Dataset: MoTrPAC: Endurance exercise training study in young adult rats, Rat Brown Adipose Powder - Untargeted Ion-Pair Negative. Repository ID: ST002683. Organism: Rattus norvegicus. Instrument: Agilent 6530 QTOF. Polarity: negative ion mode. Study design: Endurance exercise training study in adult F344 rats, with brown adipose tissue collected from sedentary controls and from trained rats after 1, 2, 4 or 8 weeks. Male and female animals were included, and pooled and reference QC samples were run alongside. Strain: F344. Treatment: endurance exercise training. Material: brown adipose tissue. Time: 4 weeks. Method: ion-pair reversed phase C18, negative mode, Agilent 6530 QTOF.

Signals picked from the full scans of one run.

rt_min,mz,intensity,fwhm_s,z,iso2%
9.83,96.961,1.8e4,6,-,-
9.83,938.003,1.7e4,5,1,18
9.84,882.035,1.9e4,4,1,-
9.86,762.086,8.1e4,5,1,-
9.86,784.068,4.7e4,5,1,11
9.86,194.928,1.4e4,6,-,-
9.88,664.118,2.0e6,6,1,6
9.88,686.099,9.6e4,6,1,6
9.91,1091.146,1.3e5,5,1,12
9.91,1113.128,4.1e4,5,1,14
9.93,572.080,1.8e5,5,1,5
9.93,542.069,2.2e4,6,1,4
9.93,766.019,1.5e4,5,1,-
9.94,426.023,5.2e5,6,1,3
9.94,853.052,1.5e5,6,1,7
9.94,875.033,4.6e4,5,1,9
9.94,511.000,4.5e4,7,1,5
9.94,448.004,2.6e4,7,1,3
9.94,999.108,2.6e4,5,1,11
9.96,897.015,1.3e4,6,1,9
10.04,191.020,1.6e4,7,-,-
10.08,662.158,3.2e5,6,1,14
10.08,684.139,4.0e4,6,1,16
10.11,916.212,2.4e4,6,1,30
10.19,942.247,1.8e4,6,1,16
10.19,399.100,1.4e4,5,1,8
10.21,455.098,1.7e4,6,1,3
10.39,982.992,6.7e5,4,1,4
10.39,980.017,3.4e5,4,1,-
10.43,303.084,1.4e5,5,1,3
10.43,285.073,6.4e4,5,1,3
10.43,325.066,4.3e4,5,1,-
10.43,629.156,2.6e4,5,1,8
10.43,607.174,2.0e4,5,1,8
10.43,403.009,1.8e4,5,-,-
10.43,388.061,1.8e4,6,1,-
10.51,146.966,2.4e4,33,-,-
10.56,408.130,2.9e5,6,1,5
10.56,345.135,1.3e5,6,1,4
10.56,691.276,1.1e5,4,1,10
10.56,61.989,4.9e4,6,-,-
10.56,445.060,4.6e4,6,1,11
10.56,430.112,3.3e4,6,1,5
10.56,427.138,1.6e4,6,1,-
10.56,713.257,1.3e4,4,1,13
10.56,515.089,1.3e4,6,1,-
10.61,443.126,1.8e4,6,1,-
10.61,612.948,1.4e4,11,1,6
10.61,410.144,1.4e4,5,1,-
10.63,707.968,1.7e4,6,1,-
10.64,579.027,5.0e5,6,1,5
10.64,601.009,8.6e4,5,1,4
10.64,622.991,2.8e4,6,1,7
10.64,1181.042,2.6e4,5,1,15
10.64,685.986,1.7e4,6,1,9
10.64,1159.059,1.6e4,5,1,14
10.68,708.124,1.4e4,6,1,14
10.68,771.118,1.3e4,5,-,-
10.69,686.142,1.3e5,7,1,11
10.73,806.131,6.4e4,8,1,9
10.73,869.127,2.4e4,8,1,10
10.74,784.151,6.9e5,7,1,9
10.74,991.210,1.9e5,7,1,20
10.74,1013.192,3.8e4,7,1,20
10.74,495.102,2.2e4,7,2,-
10.74,891.109,1.7e4,9,1,11
10.83,482.962,1.3e4,13,1,-
10.89,744.084,4.6e4,5,1,7
10.89,728.152,2.1e4,5,1,12
10.94,527.971,6.7e4,13,1,4
10.94,1056.947,1.9e4,11,1,-
10.96,505.989,6.5e5,7,1,4
10.96,1012.985,1.4e5,7,1,9
10.96,1034.966,6.7e4,9,1,9
10.96,885.112,2.7e4,6,1,21
10.96,1050.932,2.2e4,6,1,12
10.96,603.957,1.6e4,7,1,-
10.98,1065.896,1.7e4,8,1,14
10.98,652.046,1.3e4,6,1,-
11.04,612.948,1.8e4,20,-,-
11.14,146.966,1.5e4,12,-,-
11.21,130.944,3.6e4,9,1,-
11.22,132.924,1.4e4,9,1,-
11.22,800.144,1.3e4,5,1,10
11.26,61.989,8.3e5,10,-,-
11.26,326.194,3.5e5,10,1,2
11.26,124.984,2.5e5,10,-,-
11.26,1124.087,2.4e4,9,1,22
11.29,1137.121,1.4e4,9,1,21
11.31,1071.178,8.0e5,6,1,20
11.31,535.085,1.5e5,8,2,-
11.31,1082.168,4.1e4,6,2,-
11.31,1072.681,1.6e4,5,-,-
11.32,1093.158,1.4e5,8,1,21
11.32,1115.139,3.5e4,9,1,21
11.32,1093.660,1.4e4,5,1,-
11.39,766.106,1.4e6,6,1,10
11.39,788.087,1.9e5,7,1,9
11.41,873.063,2.8e4,7,1,14
11.41,810.069,2.4e4,7,1,12
11.41,852.140,1.3e4,7,1,14
11.42,895.045,2.1e4,7,1,14
11.49,830.099,4.6e4,6,1,11
11.51,808.117,1.8e5,6,1,11
11.66,1122.188,2.3e4,7,1,25
11.69,212.979,1.7e4,5,-,-
11.84,402.297,2.4e4,8,1,5
11.84,399.322,2.2e4,7,1,5
12.17,836.150,3.4e4,6,1,14
12.19,225.927,2.2e4,21,-,-
12.19,217.004,1.3e4,12,1,5
12.46,850.165,1.5e4,7,1,14
12.64,512.269,2.5e4,5,1,-
12.85,864.180,1.9e4,7,1,13
13.17,356.172,3.3e4,5,1,-
13.17,293.176,2.4e4,5,1,-
13.22,982.993,6.5e5,3,1,4
13.22,980.017,2.9e5,3,1,-
13.45,514.284,5.2e4,5,1,9
13.45,599.262,1.4e4,5,1,-
13.47,473.218,4.9e4,5,1,-
13.47,558.328,1.8e4,6,1,-
13.54,464.301,1.6e4,5,1,-
13.55,527.297,1.4e4,5,1,-
13.59,447.135,1.7e4,5,-,-
13.64,448.174,1.9e4,5,-,-
13.65,539.359,3.3e4,5,-,-
13.69,277.181,5.3e4,5,1,-
13.77,542.334,8.6e5,5,1,7
13.77,539.359,5.0e5,5,1,7
13.79,146.966,2.6e4,99,-,-
13.84,571.854,1.4e4,78,-,-
13.90,367.212,1.9e4,5,1,-
13.90,59.015,1.9e4,8,-,-
14.09,470.239,1.9e4,18,-,-
14.10,327.183,1.5e4,37,-,-
14.10,741.774,1.3e4,21,-,-
14.14,124.980,7.4e4,45,-,-
14.14,571.827,1.5e4,23,-,-
14.17,982.953,2.1e4,43,-,-
14.24,501.276,4.8e4,6,1,-
14.24,564.269,1.5e4,6,-,-
14.29,146.961,2.3e4,45,-,-
14.40,265.137,8.1e4,5,1,-
14.40,529.329,1.5e4,5,1,-
14.43,503.296,1.3e4,4,1,-
14.45,297.141,3.2e5,10,1,6
14.45,561.335,4.6e4,10,1,10
14.45,382.115,3.7e4,9,1,9
14.45,467.089,2.1e4,10,1,8
14.45,552.063,2.1e4,10,1,9
14.45,637.037,1.9e4,10,1,12
14.45,722.011,1.3e4,10,1,14
14.53,205.153,1.5e4,4,-,-
14.60,661.255,3.6e4,6,1,8
14.60,309.164,2.1e4,6,-,-
14.63,736.036,1.3e4,13,1,13
14.65,576.362,3.4e4,10,1,-
14.65,566.087,2.5e4,12,1,10
14.67,301.159,3.5e4,5,1,10
14.67,361.178,3.3e4,5,1,11
14.67,651.062,1.9e4,12,1,11
14.68,421.217,3.5e4,5,1,-
14.68,353.192,1.6e4,4,1,-
14.70,311.162,8.4e5,7,1,6
14.70,575.359,1.0e5,10,-,-
14.70,396.136,7.9e4,10,1,7
14.70,481.111,3.4e4,12,1,-
14.70,645.310,2.6e4,8,1,-
14.70,623.329,2.3e4,8,1,20
14.70,815.261,1.4e4,10,1,-
14.70,730.285,1.3e4,10,-,-
14.73,326.181,1.1e5,43,-,-
14.80,595.289,1.3e5,5,1,7
14.80,568.269,3.2e4,5,1,-
14.80,680.267,2.4e4,5,-,-
14.85,327.192,4.2e4,14,-,-
14.85,520.268,2.5e4,5,1,-
14.85,450.263,2.3e4,6,1,-
14.85,495.140,2.0e4,11,1,10
14.85,555.304,1.9e4,5,1,-
14.85,580.118,1.5e4,11,1,10
14.87,325.185,6.4e5,11,-,-
14.87,589.390,6.9e4,11,1,11
14.87,293.179,4.5e4,5,1,6
14.87,386.237,2.9e4,5,1,9
14.87,653.301,1.8e4,8,1,11
14.88,507.273,5.5e4,5,1,9
14.88,410.162,4.3e4,11,1,9
14.90,581.321,1.4e5,6,1,6
14.90,578.347,7.2e4,6,1,-
14.90,476.279,6.0e4,6,1,-
14.90,844.517,2.0e4,6,1,22
14.90,666.299,1.8e4,5,1,-
14.95,524.279,8.1e4,6,1,-
14.95,629.321,5.3e4,6,1,12
14.95,626.346,2.6e4,6,1,-
14.95,609.257,1.3e4,5,1,-
14.97,621.305,3.1e4,5,1,9
14.97,548.319,2.4e4,6,1,-
14.97,868.517,1.5e4,6,1,21
14.98,605.321,2.3e5,5,1,8
14.98,500.278,2.2e5,5,1,5
14.98,602.346,1.3e5,5,1,6
14.98,585.256,3.5e4,6,1,-
14.98,690.299,2.3e4,5,1,-
14.98,1043.609,1.6e4,4,1,23
15.00,571.289,3.5e5,5,1,7
15.00,656.267,3.3e4,5,1,6
15.02,718.417,3.9e4,5,1,11
15.02,948.370,1.9e4,5,1,24
15.02,1124.653,1.6e4,5,1,19
15.02,1052.336,1.5e4,8,1,20
15.02,1019.610,1.5e4,4,1,19
15.02,1090.620,1.4e4,5,-,-
15.03,578.347,2.8e5,5,1,7
15.03,476.278,1.3e5,6,1,5
15.03,995.611,1.8e4,5,1,21
15.03,561.256,1.6e4,6,1,8
15.05,581.321,4.6e5,6,1,6
15.05,666.298,4.5e4,6,1,6
15.05,1100.653,4.0e4,5,1,23
15.05,751.276,1.7e4,7,1,9
15.05,1185.630,1.5e4,4,1,21
15.05,663.325,1.4e4,6,1,-
15.07,362.237,4.4e4,5,1,-
15.07,509.289,3.1e4,5,1,-
15.07,836.253,1.9e4,7,1,12
15.08,339.200,1.5e5,12,1,6
15.08,337.206,1.9e4,5,1,-
15.08,603.405,1.5e4,12,1,23
15.10,698.287,3.3e5,5,1,10
15.10,695.312,2.6e5,5,1,9
15.10,597.305,2.1e5,5,1,7
15.10,1028.337,3.9e4,8,1,19
15.10,682.282,3.1e4,5,1,7
15.10,483.273,3.1e4,4,1,7
15.10,767.260,1.4e4,5,1,11
15.12,526.294,2.4e4,6,1,-
15.13,595.385,1.9e4,7,1,-
15.13,452.279,1.7e4,5,1,-
15.15,557.322,1.7e5,6,1,6
15.15,554.347,7.6e4,6,1,6
15.15,642.300,2.4e4,6,1,-
15.15,727.276,1.6e4,6,1,-
15.15,812.254,1.3e4,7,1,-
15.17,522.285,3.7e4,5,1,-
15.18,509.289,4.9e4,5,1,-
15.18,388.253,4.2e4,5,1,7
15.18,381.232,1.5e4,5,1,-
15.23,524.319,4.7e4,6,1,-
15.23,301.218,3.5e4,5,1,-
15.23,607.337,2.5e4,6,1,6
15.23,255.233,2.3e4,6,1,-
15.23,546.302,1.8e4,6,1,-
15.23,527.336,1.5e4,6,-,-
15.23,604.363,1.3e4,5,1,-
15.25,583.337,9.9e4,5,1,9
15.25,478.294,6.7e4,5,1,-
15.25,585.304,1.4e4,7,1,-
15.25,563.272,1.3e4,5,1,-
15.27,580.362,4.6e4,5,1,-
15.27,544.327,3.1e4,5,1,-
15.28,537.256,2.7e4,5,1,-
15.28,643.307,1.9e4,9,1,10
15.30,452.278,2.0e5,6,1,4
15.30,277.217,6.7e4,5,1,-
15.30,947.610,4.4e4,5,1,17
15.30,772.549,2.2e4,5,1,13
15.32,557.322,9.3e5,7,1,6
15.32,554.347,8.5e5,6,1,6
15.32,1052.653,1.9e5,6,1,18
15.32,1049.678,5.2e4,4,1,20
15.32,722.534,4.6e4,5,1,10
15.32,1137.630,4.4e4,7,1,19
15.32,639.324,3.3e4,7,1,8
15.32,636.349,3.2e4,6,1,8
15.33,227.202,1.8e5,5,1,2
15.33,642.299,5.9e4,9,-,-
15.33,312.178,1.6e4,5,-,-
15.33,409.236,1.5e4,6,1,-
15.35,146.966,5.2e4,34,-,-
15.35,812.253,2.4e4,10,1,9
15.35,727.276,2.0e4,9,1,10
15.37,619.319,2.7e4,5,1,12
15.37,550.335,1.7e4,6,1,11
15.37,897.230,1.3e4,10,1,-
15.38,599.320,7.7e4,6,1,7
15.40,973.627,2.9e4,6,1,20
15.42,478.295,4.3e5,5,1,5
15.42,563.272,5.8e4,6,1,7
15.42,999.643,2.5e4,5,1,20
15.42,648.250,2.3e4,7,1,9
15.42,560.299,1.8e4,4,1,7
15.42,957.595,1.6e4,5,1,16
15.42,733.227,1.4e4,7,1,9
15.42,1078.669,1.3e4,7,1,19
15.43,583.337,2.5e5,6,1,7
15.43,580.363,1.4e5,6,1,8
15.43,528.310,1.5e4,6,1,15
15.45,668.314,2.9e4,7,1,8
15.45,838.270,1.7e4,6,1,8
15.47,253.217,1.3e5,6,1,-
15.48,409.237,1.6e4,5,1,-
15.50,327.233,2.6e5,5,1,3
15.50,412.210,2.1e4,5,1,-
15.53,599.321,2.1e6,5,1,7
15.53,684.298,2.0e5,6,1,7
15.53,769.276,6.1e4,7,1,9
15.53,681.323,5.3e4,5,1,8
15.55,854.253,3.1e4,7,1,13
15.57,436.284,8.3e4,6,1,4
15.57,939.231,1.9e4,8,1,10
15.57,521.262,1.3e4,6,1,-
15.60,303.234,1.0e6,5,1,3
15.60,388.211,8.4e4,5,1,4
15.60,385.237,4.7e4,5,1,-
15.60,629.456,3.7e4,5,1,11
15.60,607.474,3.4e4,5,1,11
15.60,541.327,1.9e4,6,1,9
15.62,473.283,7.0e4,5,1,7
15.62,609.278,1.5e4,5,1,-
15.63,524.300,6.6e4,5,1,7
15.63,390.269,5.6e4,5,1,8
15.65,571.338,4.0e4,6,1,6
15.65,511.304,2.1e4,5,1,8
15.65,568.363,1.7e4,7,1,-
15.67,462.300,6.6e4,6,1,-
15.67,547.278,1.4e4,6,1,-
15.68,279.234,1.9e6,6,1,2
15.68,559.474,9.5e4,4,1,9
15.68,364.211,9.2e4,6,1,3
15.68,361.236,7.8e4,6,1,4
15.68,581.455,7.0e4,4,1,-
15.68,299.260,2.8e4,5,1,-
15.68,595.320,2.7e4,6,1,-
15.72,571.854,1.3e4,22,-,-
15.72,656.831,1.3e4,21,-,-
15.73,490.303,1.3e4,7,-,-
15.77,329.249,1.7e5,5,1,3
15.77,480.310,2.9e4,6,1,7
15.77,621.334,1.3e4,6,1,12
15.77,414.226,1.3e4,5,1,-
15.78,670.329,3.8e4,7,1,8
15.78,925.262,2.0e4,7,1,11
15.80,585.352,2.4e5,6,1,6
15.80,582.378,1.0e5,6,1,8
15.80,755.307,3.1e4,6,1,8
15.80,840.284,2.7e4,7,1,9
15.80,1010.240,1.3e4,7,1,-
15.82,267.233,1.4e4,5,1,-
15.83,952.402,2.4e4,5,1,16
15.83,415.307,1.5e4,5,1,-
15.85,59.014,1.7e4,14,-,-
15.93,305.249,1.1e5,6,1,3
15.93,552.350,3.1e4,6,1,-
15.93,574.332,1.5e4,5,-,-
15.93,1032.367,1.4e4,6,1,20
15.95,650.264,2.7e4,4,1,-
15.95,735.242,2.1e4,4,1,-
15.95,283.264,1.5e4,7,1,-
15.95,820.219,1.4e4,4,1,-
15.96,480.310,4.3e5,5,1,5
15.96,565.287,5.6e4,6,1,6
15.96,562.314,1.9e4,5,1,7
15.96,1088.650,1.6e4,5,1,24
15.98,1003.673,7.0e4,5,1,18
16.00,664.381,5.3e4,6,1,7
16.00,667.356,4.1e4,8,1,7
16.01,582.379,1.2e6,6,1,7
16.01,585.353,1.1e6,8,1,6
16.01,1108.716,1.9e5,6,1,22
16.01,1105.740,6.5e4,5,1,23
16.01,1193.693,3.7e4,8,1,24
16.01,508.341,1.9e4,6,1,8
16.05,670.330,6.6e4,14,1,9
16.06,778.597,2.1e5,6,1,13
16.06,860.600,1.8e4,5,1,18
16.06,863.575,1.4e4,5,1,16
16.08,255.233,2.3e6,6,1,2
16.08,982.994,8.1e5,3,1,4
16.08,980.019,3.0e5,3,1,4
16.08,511.474,1.9e5,6,1,7
16.08,340.211,8.5e4,7,1,3
16.08,337.236,7.9e4,6,1,3
16.08,533.455,6.4e4,6,1,6
16.08,755.307,2.9e4,17,1,10
16.11,840.285,3.9e4,13,1,10
16.13,146.966,5.3e4,69,-,-
16.13,925.263,2.7e4,13,1,9
16.13,1010.240,1.8e4,14,1,11
16.13,1095.218,1.4e4,13,1,-
16.20,331.265,1.8e5,5,1,3
16.20,804.613,3.0e4,7,1,16
16.20,635.502,1.5e4,5,1,12
16.21,281.249,1.8e6,6,1,2
16.21,563.505,1.3e5,6,1,9
16.21,366.227,8.6e4,6,1,4
16.21,363.252,7.3e4,6,1,4
16.21,585.487,6.2e4,6,1,9
